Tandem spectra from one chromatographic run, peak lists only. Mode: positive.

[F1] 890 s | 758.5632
-----
{184.073, 0.15}
{281.053, 0.01}
{758.568, 1.00}
-----

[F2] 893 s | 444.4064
-----
{121.066, 0.05}
{165.090, 0.06}
{277.217, 0.07}
{315.178, 0.48}
{427.306, 1.00}
{427.378, 0.11}
-----

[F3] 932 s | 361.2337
-----
{128.952, 0.02}
{180.976, 0.03}
{240.983, 0.28}
{278.955, 0.15}
{300.890, 0.03}
{300.968, 0.05}
{301.040, 0.07}
{361.236, 1.00}
-----

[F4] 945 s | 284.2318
-----
{88.114, 0.67}
{133.086, 0.14}
{239.148, 0.98}
{267.146, 0.57}
{284.233, 1.00}
-----

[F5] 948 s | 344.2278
-----
{98.984, 0.44}
{174.992, 0.28}
{251.000, 0.43}
{327.008, 1.00}
{327.078, 0.86}
{327.201, 0.14}
-----

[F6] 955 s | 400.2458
-----
{88.113, 0.24}
{121.064, 0.04}
{165.090, 0.10}
{271.155, 0.60}
{383.280, 1.00}
{400.240, 0.37}
-----

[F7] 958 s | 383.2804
-----
{88.116, 0.09}
{222.911, 0.43}
{322.927, 0.17}
{322.990, 1.00}
{339.002, 0.62}
{383.281, 0.80}
-----

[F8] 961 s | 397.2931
-----
{59.064, 0.13}
{88.110, 0.03}
{276.948, 0.33}
{336.962, 0.12}
{336.978, 0.61}
{397.288, 1.00}
-----

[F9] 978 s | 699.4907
-----
{579.533, 0.19}
{601.518, 0.17}
{699.494, 1.00}
-----

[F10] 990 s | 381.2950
-----
{102.130, 0.03}
{260.955, 0.68}
{320.944, 0.52}
{320.966, 0.05}
{320.985, 0.11}
{381.297, 1.00}
-----

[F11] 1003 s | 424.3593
-----
{88.113, 0.05}
{133.086, 0.10}
{239.152, 0.15}
{339.148, 0.05}
{339.162, 0.11}
{407.339, 0.12}
{424.363, 1.00}
-----

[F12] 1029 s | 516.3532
-----
{359.211, 0.05}
{471.323, 0.05}
{516.354, 1.00}
-----

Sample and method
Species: Rattus norvegicus
Material: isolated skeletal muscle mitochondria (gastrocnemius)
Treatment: 10 minutes exercise
Strain: low capacity runner (LCR)
Method: positive mode
Data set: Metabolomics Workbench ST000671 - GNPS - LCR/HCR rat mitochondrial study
